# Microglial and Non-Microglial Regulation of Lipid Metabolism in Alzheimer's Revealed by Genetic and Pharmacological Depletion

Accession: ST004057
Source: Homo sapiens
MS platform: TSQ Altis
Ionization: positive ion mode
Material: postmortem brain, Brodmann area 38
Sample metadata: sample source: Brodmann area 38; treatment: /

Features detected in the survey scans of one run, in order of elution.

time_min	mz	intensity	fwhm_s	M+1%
0.85	648.5	2.3e5	258	-
0.85	939.4	2.3e5	11	-
0.85	968.5	2.3e5	275	-
0.85	967.2	2.2e5	264	-
0.87	664.0	2.8e5	296	-
0.87	546.9	2.6e5	13	-
0.87	993.7	2.6e5	297	-
0.87	690.4	2.2e5	9	-
0.87	983.0	2.2e5	9	-
0.87	907.3	2.1e5	257	-
0.87	965.3	2.1e5	257	-
0.87	974.3	1.9e5	10	-
0.89	990.5	2.5e5	35	-
0.89	577.9	2.1e5	8	-
0.89	555.4	1.9e5	14	-
0.90	526.2	2.8e5	16	-
0.90	998.3	2.5e5	259	-
0.90	729.2	2.5e5	12	-
0.90	588.2	2.4e5	13	-
0.90	969.5	2.2e5	252	-
0.90	521.0	2.1e5	5	-
0.92	879.4	2.8e5	261	-
0.92	658.3	2.7e5	278	-
0.92	534.6	2.5e5	9	-
0.92	561.0	2.4e5	6	-
0.92	571.4	2.1e5	6	-
0.92	590.7	1.9e5	13	-
0.92	500.4	1.4e5	6	-
0.94	970.4	2.9e5	9	-
0.94	554.5	2.7e5	8	-
0.94	587.7	2.4e5	13	-
0.94	887.0	2.3e5	250	-
0.94	581.6	2.3e5	12	-
0.95	659.3	2.8e5	260	-
0.95	921.9	2.3e5	4	-
0.95	923.9	2.0e5	251	-
0.97	872.1	2.7e5	268	-
0.97	639.5	2.6e5	256	-
0.97	863.8	2.5e5	257	-
0.97	574.2	2.3e5	5	-
0.97	597.9	2.2e5	8	-
0.97	866.2	2.0e5	250	-
0.97	569.8	1.9e5	5	-
0.99	958.4	2.8e5	282	-
0.99	649.5	2.8e5	10	-
0.99	643.7	2.7e5	249	-
0.99	515.1	2.1e5	33	-
0.99	973.1	1.7e5	250	-
1.00	873.9	2.5e5	297	-
5.02	634.5	2.8e5	263	-
5.02	745.2	2.8e5	247	-
5.02	918.0	2.4e5	262	-
5.02	960.7	2.3e5	256	-
5.04	902.6	2.5e5	250	-
5.04	646.3	2.3e5	249	-
5.04	959.2	2.0e5	253	-
5.05	934.1	2.6e5	11	-
5.06	925.4	2.6e5	251	-
5.06	666.1	2.5e5	271	-
5.06	922.9	2.5e5	267	-
5.06	888.2	2.4e5	7	-
5.06	919.9	2.2e5	256	-
5.08	870.8	2.7e5	262	-
5.08	951.9	2.7e5	19	-
5.08	720.2	2.7e5	252	-
5.08	895.7	2.5e5	250	-
5.08	920.7	2.5e5	250	-
5.09	613.0	2.7e5	10	-
5.09	902.2	2.7e5	6	-
5.09	877.1	2.1e5	10	-
5.09	721.3	2.0e5	247	-
5.10	852.0	2.8e5	10	-
5.10	905.7	2.7e5	5	-
5.10	982.0	2.4e5	2	80
5.10	658.9	2.3e5	249	-
5.10	643.8	2.3e5	6	-
5.12	959.8	2.8e5	276	-
5.12	856.0	2.2e5	250	-
5.12	890.2	2.1e5	10	-
5.13	616.7	2.9e5	266	-
5.13	990.7	2.5e5	11	-
5.13	881.7	2.5e5	7	-
5.13	936.4	2.4e5	265	-
5.13	997.8	2.3e5	15	-
5.13	728.1	2.2e5	5	-
5.13	648.3	2.2e5	16	-
5.14	860.0	2.7e5	252	-
5.14	878.1	2.5e5	10	-
5.14	953.7	2.5e5	269	-
5.14	917.3	2.3e5	266	-
5.14	981.1	2.3e5	14	-
5.16	887.5	2.5e5	31	-
5.16	978.0	2.3e5	10	97
5.16	992.8	1.8e5	10	-
5.17	969.0	2.6e5	8	-
5.17	875.0	2.3e5	10	-
5.17	884.0	2.1e5	7	-
5.18	729.2	2.6e5	22	-
5.18	857.6	2.5e5	273	-
5.18	998.7	2.5e5	10	-
